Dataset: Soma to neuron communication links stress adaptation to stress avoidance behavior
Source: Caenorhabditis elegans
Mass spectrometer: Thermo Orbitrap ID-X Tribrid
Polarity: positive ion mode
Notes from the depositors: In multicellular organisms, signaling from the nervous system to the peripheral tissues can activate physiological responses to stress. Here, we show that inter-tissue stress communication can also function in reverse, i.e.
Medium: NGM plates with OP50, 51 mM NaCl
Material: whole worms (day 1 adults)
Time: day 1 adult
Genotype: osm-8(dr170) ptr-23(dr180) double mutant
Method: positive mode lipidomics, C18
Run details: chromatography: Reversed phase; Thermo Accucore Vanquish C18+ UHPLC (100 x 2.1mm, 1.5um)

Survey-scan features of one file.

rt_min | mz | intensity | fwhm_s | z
20.73 | 424.3631 | 2.5e5 | 95 | -
20.73 | 806.8203 | 2.2e5 | 9 | -
20.76 | 790.8009 | 1.7e6 | 5 | 1
20.76 | 720.7225 | 1.3e6 | 6 | 1
20.76 | 804.8165 | 1.2e6 | 6 | -
20.76 | 766.7636 | 4.7e5 | 6 | -
20.78 | 540.4468 | 4.2e5 | 342 | -
20.78 | 868.8232 | 3.1e5 | 14 | -
20.78 | 688.5200 | 1.9e5 | 40 | -
20.81 | 851.7092 | 6.8e5 | 9 | 1
20.81 | 561.4873 | 2.2e5 | 9 | -
20.83 | 1007.8825 | 9.6e5 | 9 | -
20.83 | 877.7245 | 3.3e5 | 6 | -
20.83 | 385.3465 | 2.5e5 | 18 | -
20.83 | 502.3162 | 1.9e5 | 34 | -
20.83 | 492.3164 | 1.6e5 | 93 | -
20.86 | 866.8130 | 1.8e6 | 31 | 1
20.86 | 962.8163 | 1.2e6 | 9 | 1
20.86 | 964.8320 | 1.1e6 | 9 | 1
20.86 | 1020.8949 | 9.1e5 | 6 | 1
20.86 | 615.4870 | 2.0e5 | 195 | -
20.88 | 839.7101 | 1.1e6 | 6 | 1
20.88 | 549.4873 | 5.1e5 | 11 | -
20.88 | 922.8602 | 2.7e5 | 6 | -
20.88 | 483.4084 | 2.0e5 | 60 | -
20.88 | 394.3526 | 1.5e5 | 17 | -
20.91 | 806.7959 | 1.3e6 | 6 | 1
20.91 | 820.8108 | 1.1e6 | 9 | -
20.91 | 881.8360 | 1.0e6 | 9 | 1
20.91 | 694.6702 | 8.8e5 | 5 | 1
20.91 | 672.5254 | 1.9e5 | 58 | -
20.94 | 996.8951 | 1.8e6 | 8 | 1
20.94 | 736.7179 | 1.7e6 | 6 | 1
20.94 | 1009.8974 | 7.2e5 | 8 | -
20.94 | 853.7244 | 6.2e5 | 5 | 1
20.94 | 886.8600 | 3.5e5 | 9 | -
20.96 | 860.7143 | 1.1e6 | 9 | 1
20.96 | 1008.8925 | 6.7e5 | 17 | -
20.99 | 792.7799 | 6.2e5 | 6 | -
20.99 | 778.7647 | 6.0e5 | 6 | -
20.99 | 865.7243 | 5.0e5 | 14 | 1
20.99 | 575.5030 | 3.9e5 | 12 | -
20.99 | 329.2467 | 2.2e5 | 21 | -
20.99 | 1023.9125 | 2.1e5 | 23 | -
21.04 | 879.7404 | 7.5e5 | 6 | 1
21.04 | 589.5185 | 2.1e5 | 8 | -
21.06 | 571.4609 | 2.7e5 | 69 | -
21.09 | 895.8508 | 6.9e5 | 9 | -
21.11 | 1010.9101 | 8.1e5 | 9 | 1
21.11 | 867.7401 | 6.2e5 | 5 | 1
21.11 | 979.8502 | 1.5e5 | 12 | -
21.14 | 952.8301 | 1.6e6 | 8 | 1
21.14 | 909.8669 | 9.4e5 | 14 | 1
21.14 | 968.8631 | 7.9e5 | 9 | -
21.14 | 1024.9260 | 6.0e5 | 6 | 1
21.14 | 584.4730 | 3.6e5 | 419 | -
21.17 | 876.8572 | 4.9e5 | 9 | -
21.17 | 603.5343 | 1.9e5 | 11 | -
21.19 | 893.7563 | 5.5e5 | 9 | -
21.22 | 952.8563 | 7.0e5 | 8 | 1
21.22 | 907.7711 | 4.1e5 | 6 | 1
21.24 | 1012.9261 | 1.6e6 | 8 | 1
21.27 | 923.8834 | 9.1e5 | 9 | 1
21.27 | 482.4050 | 6.7e5 | 405 | -
21.27 | 1026.9421 | 5.1e5 | 12 | 1
21.27 | 702.5359 | 3.3e5 | 137 | -
21.27 | 884.8055 | 2.9e5 | 9 | -
21.27 | 502.3162 | 2.7e5 | 49 | -
21.27 | 911.8247 | 2.6e5 | 9 | -
21.27 | 1038.9410 | 2.0e5 | 12 | -
21.29 | 966.8476 | 9.1e5 | 6 | 1
21.29 | 895.7718 | 6.0e5 | 8 | -
21.29 | 614.4835 | 5.9e5 | 308 | -
21.29 | 896.8050 | 2.7e5 | 9 | 1
21.32 | 968.8636 | 7.8e5 | 12 | 1
21.32 | 937.8940 | 6.8e5 | 20 | 1
21.32 | 909.7869 | 3.9e5 | 14 | -
21.32 | 628.4992 | 2.8e5 | 371 | -
21.34 | 872.8064 | 1.4e6 | 6 | 1
21.34 | 916.8926 | 5.9e5 | 8 | 1
21.34 | 980.8616 | 5.1e5 | 8 | 1
21.34 | 904.8912 | 4.1e5 | 12 | -
21.34 | 846.7904 | 4.0e5 | 6 | -
21.34 | 921.7871 | 3.2e5 | 9 | 1
21.34 | 541.4503 | 1.5e5 | 98 | -
21.37 | 898.8211 | 5.7e5 | 8 | 1
21.37 | 980.8872 | 3.5e5 | 9 | -
21.39 | 848.8061 | 8.9e5 | 8 | 1
21.39 | 886.8219 | 8.5e5 | 11 | 1
21.39 | 982.8784 | 6.8e5 | 12 | 1
21.39 | 935.8031 | 5.3e5 | 6 | -
21.39 | 912.8377 | 3.9e5 | 11 | 1
21.39 | 834.7905 | 3.0e5 | 11 | 1
21.39 | 924.8370 | 1.8e5 | 11 | 1
21.39 | 601.4714 | 1.6e5 | 38 | -
21.39 | 778.7643 | 1.6e5 | 6 | -
21.42 | 570.4574 | 6.4e5 | 328 | -
21.42 | 951.9087 | 5.1e5 | 17 | 1
21.42 | 496.4206 | 4.2e5 | 307 | -
21.42 | 1040.9561 | 2.5e5 | 11 | 1
21.42 | 672.5255 | 2.5e5 | 303 | 1
21.45 | 1332.3154 | 1.1e6 | 5 | -
21.45 | 995.8819 | 4.0e5 | 6 | -
21.45 | 994.8796 | 4.0e5 | 8 | -
21.45 | 266.2437 | 1.8e5 | 34 | -
21.47 | 860.8063 | 1.7e6 | 8 | 1
21.47 | 836.8057 | 4.3e5 | 6 | 1
21.47 | 923.8021 | 2.0e5 | 11 | 1
21.50 | 958.9144 | 8.4e5 | 6 | 1
21.50 | 589.5184 | 3.8e5 | 5 | -
21.50 | 1009.8957 | 1.6e5 | 9 | -
21.50 | 659.5132 | 1.6e5 | 309 | -
21.52 | 991.9441 | 1.7e6 | 9 | 1
21.52 | 914.8527 | 1.1e6 | 9 | 1
21.52 | 850.8215 | 6.8e5 | 11 | 1
21.52 | 764.5739 | 6.2e5 | 86 | -
21.52 | 996.8945 | 5.0e5 | 9 | 1
21.52 | 929.8712 | 4.9e5 | 14 | -
21.52 | 972.9304 | 4.9e5 | 9 | 1
21.52 | 468.3893 | 4.0e5 | 368 | -
21.52 | 882.8369 | 4.0e5 | 17 | 1
21.52 | 926.8536 | 3.9e5 | 6 | 1
21.52 | 452.3944 | 2.7e5 | 188 | 1
21.52 | 911.8034 | 2.3e5 | 5 | 1
21.52 | 933.8994 | 2.1e5 | 6 | -
21.52 | 1008.8923 | 1.5e5 | 9 | -
21.55 | 984.8949 | 1.6e6 | 8 | 1
21.55 | 947.9177 | 1.0e6 | 6 | -
21.55 | 526.4312 | 7.1e5 | 410 | 1
21.55 | 1042.9726 | 6.4e5 | 11 | 1
21.55 | 438.3788 | 4.0e5 | 152 | -
21.55 | 577.5552 | 2.6e5 | 5 | -
21.55 | 688.5202 | 1.9e5 | 315 | 1
21.55 | 746.5622 | 1.6e5 | 269 | 1
21.57 | 905.8713 | 1.8e6 | 6 | -
21.57 | 960.9304 | 1.3e6 | 6 | 1
21.57 | 895.8515 | 1.3e6 | 8 | 1
21.57 | 658.5098 | 3.9e5 | 322 | -
21.57 | 937.8188 | 3.1e5 | 8 | 1
21.57 | 1010.9101 | 2.3e5 | 14 | 1
21.57 | 274.2740 | 2.2e5 | 237 | -
21.57 | 881.7942 | 2.2e5 | 6 | -
21.60 | 1022.9100 | 2.8e5 | 6 | 1
21.62 | 1030.9726 | 1.8e6 | 11 | 1
21.62 | 864.8371 | 1.7e6 | 6 | 1
21.62 | 556.4417 | 4.3e5 | 371 | -
21.62 | 951.8350 | 3.3e5 | 8 | 1
21.62 | 910.8679 | 2.2e5 | 17 | -
21.62 | 1056.9881 | 2.1e5 | 9 | 1
21.65 | 1005.9603 | 8.8e5 | 12 | 1
21.65 | 279.1590 | 8.3e5 | 304 | 1
21.65 | 998.9102 | 8.2e5 | 14 | 1
21.65 | 928.8685 | 6.1e5 | 14 | -
21.65 | 464.3732 | 5.0e5 | 292 | 1
21.65 | 512.4155 | 4.4e5 | 217 | 1
21.65 | 460.3631 | 4.0e5 | 301 | -
21.65 | 874.7854 | 3.9e5 | 18 | -
21.65 | 860.7700 | 3.8e5 | 39 | -
21.65 | 877.8046 | 3.4e5 | 14 | -
21.65 | 1036.9255 | 2.9e5 | 6 | 1
21.65 | 942.8839 | 2.9e5 | 14 | 1
21.65 | 284.2947 | 2.5e5 | 292 | -
21.65 | 986.9461 | 2.5e5 | 12 | 1
21.65 | 432.3318 | 1.5e5 | 304 | -
21.67 | 987.9131 | 1.6e6 | 17 | -
21.67 | 930.8840 | 1.0e6 | 11 | 1
21.67 | 1019.9751 | 5.4e5 | 11 | 1
21.67 | 945.9013 | 3.2e5 | 12 | -
21.67 | 1024.9248 | 2.0e5 | 14 | 1
21.70 | 256.2634 | 4.0e5 | 288 | -
21.70 | 1012.9259 | 3.7e5 | 17 | 1
21.70 | 965.8508 | 2.3e5 | 9 | 1
21.70 | 939.8354 | 1.8e5 | 8 | 1
21.73 | 932.8991 | 1.3e6 | 6 | 1
21.73 | 974.9459 | 5.4e5 | 12 | 1
21.73 | 988.9614 | 2.6e5 | 8 | 1
21.73 | 909.8246 | 2.1e5 | 6 | -
21.73 | 1038.9404 | 1.8e5 | 14 | 1
21.75 | 1044.9884 | 8.1e5 | 14 | 1
21.75 | 288.2532 | 7.6e5 | 297 | -
21.75 | 257.1681 | 3.1e5 | 297 | -
21.75 | 905.8362 | 2.1e5 | 22 | -
21.75 | 1050.9415 | 1.9e5 | 12 | 1
21.75 | 924.8862 | 1.7e5 | 8 | -
21.75 | 663.4533 | 1.6e5 | 252 | -
21.78 | 1000.9265 | 1.4e6 | 8 | 1
21.78 | 979.8661 | 2.8e5 | 8 | 1
21.78 | 644.4942 | 2.8e5 | 314 | -
21.80 | 893.8723 | 5.3e5 | 6 | 1
21.80 | 920.8958 | 3.1e5 | 6 | 1
21.80 | 1026.9417 | 2.8e5 | 15 | 1
21.80 | 946.9138 | 1.9e5 | 9 | 1
21.80 | 1064.9574 | 1.5e5 | 6 | 1
21.83 | 1014.9421 | 7.2e5 | 11 | 1
21.83 | 1033.9916 | 2.4e5 | 14 | 1
21.85 | 1263.1869 | 9.1e5 | 6 | 1
21.85 | 991.9450 | 6.5e5 | 18 | -
21.85 | 263.2692 | 2.7e5 | 306 | -
21.85 | 1040.9572 | 2.1e5 | 11 | 1
21.88 | 1209.0939 | 1.5e5 | 9 | 1
21.90 | 993.8821 | 2.0e5 | 9 | 1
21.93 | 1239.0983 | 4.1e5 | 6 | 1
21.93 | 1073.0205 | 2.3e5 | 11 | 1
21.95 | 1028.9575 | 5.5e5 | 15 | 1
21.95 | 1253.1144 | 2.1e5 | 7 | 1
21.95 | 1007.8976 | 1.8e5 | 7 | 1
21.95 | 1087.0364 | 1.6e5 | 7 | 1
21.98 | 1016.9576 | 1.7e6 | 15 | 1
21.98 | 1042.9731 | 4.9e5 | 7 | 1
22.03 | 1331.2493 | 2.5e5 | 6 | 1
22.05 | 1005.9611 | 6.9e5 | 7 | 1
22.12 | 1030.9733 | 1.8e6 | 6 | 1
22.12 | 1059.0046 | 5.0e5 | 8 | 1
22.12 | 1056.9886 | 1.8e5 | 17 | 1
22.12 | 1035.9287 | 1.5e5 | 5 | 1
22.16 | 1044.9889 | 1.1e6 | 6 | 1
22.16 | 1073.0209 | 3.1e5 | 5 | 1
22.16 | 1071.0051 | 1.7e5 | 5 | 1
22.22 | 1163.0523 | 1.5e5 | 5 | 1
22.25 | 1033.9926 | 2.8e5 | 5 | 1
22.32 | 1087.0363 | 1.6e5 | 5 | 1
22.37 | 1073.0209 | 2.9e5 | 6 | 1
22.43 | 1191.0834 | 2.9e5 | 5 | 1
22.66 | 1219.1152 | 2.0e5 | 6 | 1
25.39 | 310.2351 | 1.8e5 | 211 | -
25.74 | 450.3575 | 1.9e5 | 286 | -
25.98 | 449.3372 | 5.6e5 | 163 | 1
26.04 | 414.2694 | 3.9e5 | 194 | -
26.06 | 413.2660 | 1.4e6 | 209 | -
26.34 | 281.9520 | 3.4e5 | 7 | -
26.34 | 363.9550 | 2.7e5 | 6 | -
26.37 | 515.0074 | 1.4e6 | 5 | -
26.37 | 351.0014 | 1.3e6 | 5 | 1
26.37 | 362.9572 | 5.7e5 | 5 | -
26.37 | 280.9541 | 5.5e5 | 7 | -
26.37 | 556.9956 | 5.1e5 | 5 | -
26.37 | 271.9729 | 3.6e5 | 7 | -
26.37 | 340.2341 | 3.4e5 | 4 | -
26.37 | 296.2080 | 3.2e5 | 4 | -
26.37 | 597.0105 | 3.2e5 | 4 | -
26.37 | 284.9722 | 2.9e5 | 5 | -
26.37 | 638.9987 | 2.9e5 | 5 | -
26.37 | 344.9844 | 2.5e5 | 5 | -
26.37 | 262.9814 | 2.4e5 | 6 | -
26.37 | 284.9932 | 2.3e5 | 6 | -
26.37 | 282.9496 | 2.3e5 | 7 | -
26.37 | 444.9602 | 1.9e5 | 5 | -
26.37 | 364.9526 | 1.7e5 | 7 | -
26.37 | 255.1815 | 1.7e5 | 5 | -
26.37 | 435.9789 | 1.6e5 | 6 | -
26.52 | 271.1149 | 2.2e5 | 27 | -
26.54 | 267.1199 | 1.5e5 | 36 | -
